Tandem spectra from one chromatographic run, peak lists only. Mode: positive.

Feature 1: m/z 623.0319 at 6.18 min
623.032 | 100
558.015 | 24
541.006 | 9
540.004 | 82
501.225 | 4
477.986 | 30
475.989 | 14
457.979 | 5
455.983 | 14
415.966 | 11
413.970 | 10
393.964 | 16
351.951 | 6
331.944 | 8
289.931 | 6

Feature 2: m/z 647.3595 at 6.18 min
645.579 | 45
645.522 | 33
645.446 | 100
644.630 | 32
644.568 | 36
644.529 | 34
644.455 | 46
609.270 | 41
592.303 | 37
575.394 | 27
550.251 | 28
545.234 | 47
544.234 | 24
509.255 | 24
394.363 | 47
312.316 | 23
250.093 | 22
243.118 | 31
241.120 | 47
213.123 | 19
173.112 | 40
167.973 | 26
163.054 | 27
133.077 | 21
131.060 | 19
117.043 | 56
109.074 | 19
95.055 | 42

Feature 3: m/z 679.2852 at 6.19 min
679.285 | 7
581.191 | 23
580.197 | 20
579.193 | 68
578.200 | 21
577.196 | 72
545.215 | 8
544.220 | 12
543.216 | 46
542.222 | 22
541.219 | 79
508.242 | 8
507.239 | 32
506.244 | 30
505.241 | 100
470.266 | 9
469.263 | 28
444.127 | 6
433.110 | 9
408.148 | 16
399.130 | 7
397.133 | 23
372.173 | 7
361.154 | 11
281.115 | 7
275.084 | 15
247.087 | 9
203.098 | 47

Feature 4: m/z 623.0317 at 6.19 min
623.032 | 100
558.015 | 25
541.008 | 10
540.004 | 79
501.225 | 5
477.986 | 32
475.990 | 18
457.978 | 4
455.982 | 15
415.966 | 10
413.970 | 10
393.964 | 17
353.947 | 4
351.951 | 6
331.944 | 9
289.931 | 5

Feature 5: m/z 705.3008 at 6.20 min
705.299 | 4
703.303 | 4
702.691 | 5
702.643 | 3
639.320 | 4
607.207 | 4
606.214 | 4
605.209 | 10
604.218 | 4
603.344 | 4
603.211 | 9
571.231 | 10
570.236 | 19
569.233 | 64
568.237 | 32
567.235 | 100
534.259 | 4
533.256 | 13
532.261 | 13
531.258 | 43
461.123 | 4
459.126 | 7
434.165 | 10
425.145 | 5
424.152 | 4
423.150 | 19
355.061 | 4
203.097 | 25

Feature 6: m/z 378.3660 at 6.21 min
378.366 | 100
376.353 | 1
358.248 | 1
309.290 | 5
308.284 | 23
296.283 | 2
191.159 | 1
182.136 | 2
168.117 | 3
167.110 | 1
166.103 | 1
163.126 | 1
156.116 | 2
149.109 | 1
135.093 | 1
128.082 | 1
123.090 | 1
114.064 | 1
112.048 | 1
111.089 | 1
111.054 | 1
109.073 | 1
100.047 | 1
98.029 | 1
97.072 | 1
97.037 | 1
95.055 | 2
83.054 | 1

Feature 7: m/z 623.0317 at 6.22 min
623.032 | 100
558.016 | 28
541.006 | 10
540.004 | 83
501.225 | 4
477.986 | 32
475.990 | 19
457.980 | 5
455.984 | 18
415.967 | 12
413.972 | 12
395.959 | 4
393.964 | 18
353.947 | 4
351.952 | 7
333.941 | 4
331.945 | 10
289.932 | 6
287.936 | 4
125.966 | 3

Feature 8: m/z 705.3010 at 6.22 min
703.688 | 6
703.633 | 6
702.690 | 8
702.631 | 7
605.210 | 8
603.208 | 9
571.231 | 10
570.236 | 19
569.232 | 67
568.238 | 31
567.234 | 100
533.256 | 16
532.261 | 15
531.257 | 46
461.125 | 5
459.127 | 8
434.166 | 12
429.082 | 6
425.148 | 7
423.147 | 21
359.021 | 8
357.059 | 6
356.064 | 6
355.063 | 18
299.050 | 9
284.998 | 6
223.047 | 8
203.098 | 28

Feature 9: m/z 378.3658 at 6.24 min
378.366 | 100
309.288 | 3
308.285 | 16
298.301 | 1
296.283 | 3
261.244 | 1
182.133 | 1
168.117 | 3
149.110 | 1
142.100 | 1
139.086 | 1
135.092 | 2
128.081 | 1
125.069 | 1
121.074 | 1
114.065 | 1
112.048 | 1
111.090 | 1
111.051 | 1
109.073 | 1
107.057 | 1
100.046 | 1
98.033 | 1
97.071 | 2
95.055 | 2
83.054 | 3
81.038 | 1
69.036 | 1

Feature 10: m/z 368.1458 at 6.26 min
366.364 | 16
365.353 | 2
298.300 | 3
286.289 | 1
285.286 | 11
284.283 | 47
284.019 | 6
257.007 | 1
201.944 | 13
200.951 | 9
199.948 | 100
168.961 | 2
167.970 | 6
166.965 | 28
165.957 | 29
163.126 | 2
147.092 | 2
121.075 | 1
119.059 | 2
109.073 | 1
107.057 | 2
105.040 | 1
102.063 | 1
95.057 | 1
88.044 | 1
81.038 | 2

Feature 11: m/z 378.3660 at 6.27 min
378.366 | 100
376.351 | 1
309.288 | 5
308.284 | 20
298.301 | 3
296.286 | 2
279.255 | 1
182.133 | 2
168.117 | 3
166.101 | 1
163.127 | 1
149.111 | 1
135.093 | 2
128.083 | 1
123.090 | 1
121.076 | 2
114.065 | 1
112.048 | 1
111.089 | 1
109.073 | 2
107.057 | 2
100.047 | 1
98.031 | 1
97.072 | 2
97.035 | 1
95.056 | 2
83.054 | 3
81.038 | 1

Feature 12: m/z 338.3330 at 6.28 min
338.332 | 100
303.294 | 4
284.283 | 11
257.253 | 14
256.250 | 93
254.232 | 3
167.972 | 5
156.117 | 5
149.111 | 4
142.100 | 8
135.092 | 7
130.096 | 6
128.083 | 7
121.075 | 6
114.065 | 8
111.054 | 3
109.074 | 5
107.059 | 6
97.071 | 6
97.036 | 5
95.056 | 7
93.041 | 4
88.045 | 6
86.031 | 3
83.054 | 5
72.011 | 6
71.052 | 4
69.036 | 4

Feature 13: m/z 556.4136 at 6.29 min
556.414 | 32
554.557 | 8
554.480 | 13
554.417 | 7
553.468 | 10
259.195 | 12
241.181 | 16
219.100 | 15
207.097 | 8
205.083 | 12
193.083 | 25
191.067 | 8
185.113 | 9
183.101 | 8
171.096 | 12
157.077 | 13
149.111 | 8
145.078 | 9
143.062 | 13
137.109 | 22
131.060 | 13
129.046 | 20
117.043 | 32
109.073 | 8
105.042 | 12
97.072 | 13
91.024 | 18
90.061 | 100

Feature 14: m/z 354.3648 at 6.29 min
354.365 | 100
352.347 | 1
312.317 | 1
286.290 | 1
285.286 | 8
284.283 | 43
271.269 | 1
270.266 | 2
186.167 | 1
172.149 | 1
158.132 | 2
116.080 | 1
102.063 | 2
88.082 | 1
88.045 | 1

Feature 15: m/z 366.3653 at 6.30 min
366.365 | 26
364.350 | 3
286.289 | 2
285.286 | 18
284.283 | 100
200.950 | 2
199.947 | 20
166.965 | 6
165.957 | 7
116.080 | 1
102.063 | 2
88.045 | 2
83.054 | 1

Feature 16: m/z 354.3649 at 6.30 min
354.365 | 100
352.346 | 1
312.318 | 1
286.288 | 1
285.286 | 7
284.283 | 39
270.267 | 2
172.148 | 1
158.132 | 2
144.114 | 1
130.098 | 1
116.081 | 1
102.063 | 2
88.082 | 1
88.045 | 2

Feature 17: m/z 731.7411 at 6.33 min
368.373 | 3
367.369 | 28
366.366 | 100
285.287 | 2
284.283 | 10

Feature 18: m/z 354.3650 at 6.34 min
354.365 | 100
352.347 | 1
285.286 | 7
284.283 | 38
271.273 | 1
270.265 | 2
186.165 | 1
172.148 | 1
158.132 | 1
130.099 | 1
116.080 | 1
102.063 | 2
88.045 | 1

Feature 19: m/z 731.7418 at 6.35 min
368.372 | 3
367.369 | 29
366.366 | 100
285.287 | 2
284.283 | 12

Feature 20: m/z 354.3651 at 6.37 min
354.365 | 100
312.315 | 1
286.292 | 1
285.286 | 7
284.283 | 40
270.266 | 2
172.150 | 1
158.132 | 2
144.115 | 1
116.080 | 2
102.062 | 2
95.055 | 1
88.045 | 2

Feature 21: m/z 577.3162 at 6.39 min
577.316 | 100
575.303 | 1
550.323 | 1
549.322 | 3
537.275 | 4
536.272 | 23
535.269 | 59
534.260 | 2
533.250 | 1
532.247 | 1
517.255 | 1
508.275 | 2
507.272 | 6
506.230 | 1
462.236 | 1
461.230 | 2
448.216 | 1
447.213 | 2
436.257 | 1
435.250 | 2
434.243 | 1
433.199 | 1

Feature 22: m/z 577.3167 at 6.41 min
577.316 | 100
575.299 | 1
550.323 | 1
549.322 | 3
537.275 | 5
536.272 | 25
535.269 | 63
534.259 | 2
518.258 | 1
517.256 | 2
508.275 | 2
507.274 | 6
506.231 | 1
462.234 | 1
461.230 | 1
448.219 | 1
447.215 | 2
435.250 | 3
434.239 | 1

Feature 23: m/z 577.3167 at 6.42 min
577.316 | 100
575.302 | 1
550.323 | 1
549.321 | 3
537.275 | 5
536.272 | 26
535.269 | 66
534.261 | 3
518.260 | 1
517.260 | 1
509.279 | 1
508.276 | 3
507.273 | 7
506.225 | 1
462.235 | 1
461.233 | 1
448.216 | 1
447.215 | 2
435.251 | 2
434.241 | 1
433.203 | 1

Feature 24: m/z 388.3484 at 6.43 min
388.348 | 100
386.327 | 3
386.257 | 7
372.269 | 10
320.285 | 3
310.300 | 3
308.286 | 9
199.094 | 3
163.127 | 3
149.111 | 4
149.003 | 6
121.074 | 5
109.072 | 5
107.059 | 3
97.035 | 3
95.055 | 4
93.040 | 3
83.053 | 4

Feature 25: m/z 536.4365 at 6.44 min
445.372 | 32
444.369 | 98
267.198 | 34
213.147 | 30
211.131 | 42
209.115 | 56
203.162 | 30
199.129 | 34
197.113 | 45
187.129 | 46
185.113 | 59
183.097 | 48
177.144 | 67
175.128 | 53
173.112 | 39
171.096 | 65
169.080 | 34
161.111 | 44
159.095 | 58
157.079 | 66
147.093 | 57
145.077 | 66
133.077 | 54
121.074 | 58
119.059 | 100
107.057 | 37
105.041 | 42
95.056 | 35

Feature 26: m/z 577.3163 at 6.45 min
577.316 | 100
575.424 | 1
550.327 | 1
549.322 | 2
537.276 | 4
536.271 | 22
535.269 | 61
534.262 | 3
517.258 | 2
508.274 | 2
507.273 | 6
506.229 | 1
462.235 | 1
461.231 | 1
448.218 | 1
447.214 | 2
436.253 | 1
435.250 | 2
434.240 | 1
433.199 | 1

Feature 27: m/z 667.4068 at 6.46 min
667.407 | 6
664.357 | 2
641.398 | 3
640.403 | 4
639.400 | 8
603.423 | 1
512.275 | 7
511.271 | 32
510.276 | 31
509.273 | 100
474.300 | 2
473.295 | 9
414.178 | 2
413.184 | 2
412.181 | 8
403.161 | 5
402.167 | 3
401.164 | 15
376.202 | 3
365.187 | 5
329.140 | 3
311.285 | 2
283.250 | 3
249.168 | 2
248.161 | 4
219.116 | 2
204.101 | 2
203.098 | 16

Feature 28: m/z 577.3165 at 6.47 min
577.317 | 100
575.428 | 1
550.325 | 1
549.321 | 3
537.276 | 5
536.272 | 27
535.268 | 72
534.262 | 3
517.256 | 2
508.276 | 3
507.273 | 9
506.229 | 2
463.283 | 1
462.236 | 1
461.232 | 2
448.216 | 1
447.215 | 3
436.252 | 1
435.249 | 3
117.045 | 1

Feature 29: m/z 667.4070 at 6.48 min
667.408 | 5
664.358 | 2
641.399 | 3
640.405 | 3
639.399 | 7
513.276 | 1
512.272 | 7
511.270 | 35
510.276 | 28
509.273 | 100
474.295 | 2
473.296 | 8
414.179 | 2
413.184 | 2
412.181 | 8
403.162 | 5
402.167 | 3
401.164 | 14
376.203 | 3
365.186 | 5
329.138 | 3
311.284 | 4
283.251 | 3
249.167 | 2
248.161 | 4
219.116 | 2
204.101 | 2
203.098 | 14

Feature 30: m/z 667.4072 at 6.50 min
667.411 | 5
665.466 | 2
664.360 | 3
641.399 | 2
640.403 | 3
639.399 | 7
512.274 | 7
511.271 | 34
510.276 | 29
509.273 | 100
474.297 | 3
473.295 | 9
414.179 | 3
413.187 | 2
412.180 | 9
403.162 | 4
402.168 | 2
401.163 | 14
376.203 | 3
365.187 | 4
329.141 | 3
311.284 | 6
283.252 | 4
249.167 | 3
248.160 | 4
219.116 | 2
204.101 | 2
203.098 | 18

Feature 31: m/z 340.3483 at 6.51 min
340.348 | 100
338.333 | 3
312.316 | 1
296.321 | 1
257.251 | 2
256.250 | 13
172.146 | 1
158.131 | 1
144.116 | 1
135.092 | 1
130.096 | 1
121.073 | 1
116.080 | 1
107.057 | 1
102.062 | 1
97.071 | 1
97.035 | 1
95.056 | 1
88.044 | 1
83.054 | 1
81.038 | 1
74.063 | 3
71.052 | 1
69.036 | 1

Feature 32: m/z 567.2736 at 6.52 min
565.473 | 5
564.478 | 8
452.350 | 6
402.282 | 7
401.285 | 25
400.281 | 100
308.285 | 8
264.227 | 8
263.224 | 21
245.212 | 22
179.161 | 4
165.106 | 4
163.126 | 6
161.111 | 7
149.110 | 6
147.094 | 6
137.072 | 5
135.093 | 4
133.076 | 6
123.091 | 5
121.075 | 4
119.059 | 5
109.074 | 7
107.057 | 5
106.004 | 44
95.055 | 6
81.037 | 4
72.011 | 25

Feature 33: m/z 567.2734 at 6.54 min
564.475 | 6
452.347 | 7
402.283 | 5
401.285 | 25
400.282 | 100
308.287 | 9
264.227 | 6
263.223 | 22
245.211 | 20
189.144 | 4
175.128 | 6
165.108 | 4
163.127 | 6
161.112 | 5
151.089 | 5
149.110 | 6
147.094 | 7
135.092 | 4
133.077 | 9
123.090 | 6
121.074 | 6
109.073 | 8
107.057 | 4
106.004 | 47
105.041 | 4
95.056 | 6
83.054 | 5
72.011 | 27

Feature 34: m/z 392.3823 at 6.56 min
392.382 | 100
313.318 | 4
312.316 | 31
310.301 | 13
293.270 | 4
275.261 | 4
191.161 | 3
163.127 | 5
149.110 | 4
142.099 | 3
139.089 | 3
135.093 | 6
125.070 | 5
123.090 | 3
121.075 | 5
114.064 | 6
111.089 | 5
111.054 | 4
109.073 | 6
107.058 | 4
100.083 | 4
100.047 | 6
97.072 | 9
97.036 | 4
95.056 | 5
93.041 | 3
83.054 | 9
69.035 | 4

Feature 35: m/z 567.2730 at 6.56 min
565.475 | 4
564.542 | 4
564.475 | 8
452.346 | 9
402.281 | 6
401.284 | 22
400.282 | 100
308.285 | 8
264.226 | 5
263.223 | 21
246.215 | 4
245.212 | 19
175.129 | 6
163.127 | 4
161.111 | 5
149.109 | 4
147.094 | 8
135.092 | 4
133.076 | 6
123.091 | 5
121.075 | 6
119.059 | 5
109.074 | 7
106.004 | 40
105.042 | 5
95.056 | 5
83.055 | 5
72.011 | 23

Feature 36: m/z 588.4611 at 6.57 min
588.465 | 22
586.626 | 37
586.533 | 31
586.480 | 18
586.048 | 10
585.597 | 11
585.461 | 17
585.414 | 16
558.009 | 12
469.348 | 30
468.343 | 100
450.332 | 33
355.061 | 24
299.049 | 11
287.226 | 24
284.997 | 20
239.081 | 12
222.134 | 12
174.071 | 13
173.112 | 27
164.086 | 19
163.076 | 20
162.070 | 95
149.073 | 12
135.055 | 11
121.074 | 14
111.016 | 13
109.073 | 16

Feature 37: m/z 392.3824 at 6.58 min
392.382 | 100
313.320 | 11
312.316 | 84
310.301 | 15
308.281 | 3
293.274 | 4
275.262 | 4
205.992 | 3
163.126 | 4
153.104 | 3
149.109 | 4
139.089 | 4
135.092 | 9
128.082 | 5
125.070 | 3
121.075 | 6
114.064 | 5
111.089 | 3
111.053 | 4
109.073 | 6
107.057 | 3
100.046 | 5
97.071 | 8
97.035 | 5
95.056 | 6
83.055 | 9
81.037 | 4
69.036 | 4

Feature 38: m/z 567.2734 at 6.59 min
565.484 | 7
564.607 | 5
564.471 | 12
452.348 | 12
402.282 | 8
401.285 | 22
400.282 | 100
308.283 | 13
263.223 | 18
245.213 | 21
179.158 | 7
173.113 | 6
165.107 | 5
163.127 | 7
161.110 | 9
151.089 | 6
149.110 | 6
147.094 | 8
133.077 | 9
123.091 | 6
119.060 | 6
109.074 | 9
107.057 | 5
106.004 | 57
105.042 | 6
95.055 | 7
81.039 | 5
72.011 | 31

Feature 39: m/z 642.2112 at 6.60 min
640.595 | 8
640.446 | 23
639.439 | 20
429.082 | 10
371.095 | 13
360.022 | 7
359.020 | 29
357.059 | 22
356.063 | 31
355.062 | 100
341.008 | 8
311.285 | 6
301.048 | 7
300.051 | 13
299.051 | 41
285.999 | 9
284.998 | 31
283.251 | 21
281.039 | 13
266.986 | 10
255.220 | 6
239.069 | 7
238.066 | 14
237.064 | 76
225.028 | 11
223.048 | 22
149.021 | 6
73.014 | 9

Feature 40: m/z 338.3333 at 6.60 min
338.332 | 9
336.171 | 5
303.297 | 2
257.254 | 5
256.249 | 31
169.969 | 9
168.975 | 7
167.972 | 100
149.110 | 1
135.998 | 2
135.092 | 3
125.071 | 1
121.075 | 2
116.079 | 1
109.074 | 2
107.057 | 1
102.063 | 2
97.071 | 2
95.057 | 2
93.038 | 1
88.044 | 3
85.070 | 1
83.055 | 2
81.037 | 2
69.036 | 2

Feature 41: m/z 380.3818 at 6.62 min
380.381 | 32
378.365 | 8
300.305 | 2
299.303 | 21
298.300 | 100
296.283 | 3
284.282 | 3
199.948 | 1
102.062 | 2
88.045 | 2

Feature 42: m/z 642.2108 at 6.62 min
640.591 | 13
640.443 | 25
639.440 | 32
429.084 | 11
371.093 | 15
360.021 | 8
359.020 | 24
357.060 | 23
356.061 | 36
355.061 | 100
341.009 | 9
311.287 | 8
300.052 | 11
299.051 | 55
297.070 | 7
285.998 | 8
284.998 | 39
283.251 | 23
281.039 | 15
266.985 | 11
255.220 | 6
239.062 | 9
238.065 | 18
237.065 | 84
225.027 | 15
223.048 | 23
167.034 | 7
73.014 | 9

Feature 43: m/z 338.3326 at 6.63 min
338.331 | 4
336.173 | 5
257.254 | 3
256.249 | 21
169.969 | 9
168.975 | 9
167.973 | 100
163.127 | 1
135.998 | 2
135.093 | 1
134.990 | 2
123.995 | 2
116.079 | 1
109.073 | 1
97.071 | 2
93.041 | 1
83.054 | 1

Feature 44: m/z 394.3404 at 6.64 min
394.341 | 100
392.381 | 2
324.254 | 1
323.251 | 3
322.244 | 2
313.319 | 1
312.316 | 7
135.075 | 1
134.072 | 14

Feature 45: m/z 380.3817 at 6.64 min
380.381 | 31
378.365 | 7
300.307 | 2
299.303 | 19
298.299 | 100
296.285 | 3
284.285 | 2
278.273 | 1
102.062 | 2
88.046 | 2

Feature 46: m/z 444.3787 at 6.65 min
444.379 | 12
442.432 | 2
362.300 | 1
340.341 | 2
339.336 | 21
338.333 | 89
258.254 | 2
257.254 | 18
256.250 | 100
238.238 | 2
206.136 | 2
163.127 | 1
112.085 | 9
108.025 | 2
107.021 | 19
102.065 | 1
83.053 | 1

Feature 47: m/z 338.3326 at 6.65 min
338.333 | 8
336.316 | 1
336.172 | 7
296.320 | 1
257.253 | 5
256.250 | 28
169.969 | 8
168.976 | 8
167.973 | 100
149.110 | 2
135.091 | 2
134.988 | 1
130.095 | 1
128.080 | 1
123.996 | 1
121.074 | 3
116.080 | 3
114.067 | 1
111.053 | 1
107.058 | 2
102.063 | 2
100.047 | 1
97.072 | 3
97.035 | 2
88.044 | 1
85.069 | 2
83.053 | 2
69.035 | 1

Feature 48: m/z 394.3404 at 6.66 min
394.340 | 100
324.254 | 1
323.250 | 3
322.244 | 2
312.316 | 2
135.075 | 1
134.072 | 14

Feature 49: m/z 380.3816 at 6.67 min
380.381 | 32
378.363 | 3
300.308 | 2
299.303 | 19
298.299 | 100
296.286 | 1
102.063 | 2
88.045 | 1

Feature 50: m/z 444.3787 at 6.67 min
444.378 | 10
442.435 | 2
362.296 | 2
340.337 | 3
339.335 | 21
338.332 | 84
258.255 | 1
257.253 | 21
256.250 | 100
239.221 | 1
238.239 | 2
206.138 | 1
112.084 | 10
108.024 | 2
107.021 | 21
88.044 | 1
83.053 | 2

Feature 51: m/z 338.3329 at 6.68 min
338.332 | 6
336.171 | 6
257.254 | 3
256.250 | 26
169.969 | 10
168.975 | 8
167.973 | 100
134.989 | 1
128.082 | 1
125.071 | 2
116.079 | 3
114.064 | 1
109.072 | 1
107.057 | 1
102.062 | 2
100.047 | 1
97.072 | 1
97.034 | 1
85.069 | 2
83.053 | 2
72.011 | 1
69.035 | 1

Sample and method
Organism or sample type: Moorena bouillonii
MS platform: impact HD
Extract: dichloromethane-methanol (2:1)
Shrimp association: nonshrimp
Latitude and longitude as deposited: 13.44 N, 144.64 E
Setting: Guam
Material: cyanobacterial biomass
Dataset: Moorena bouillonii extracts
Tags: Cyanobacterium, Moorena bouillonii
Repository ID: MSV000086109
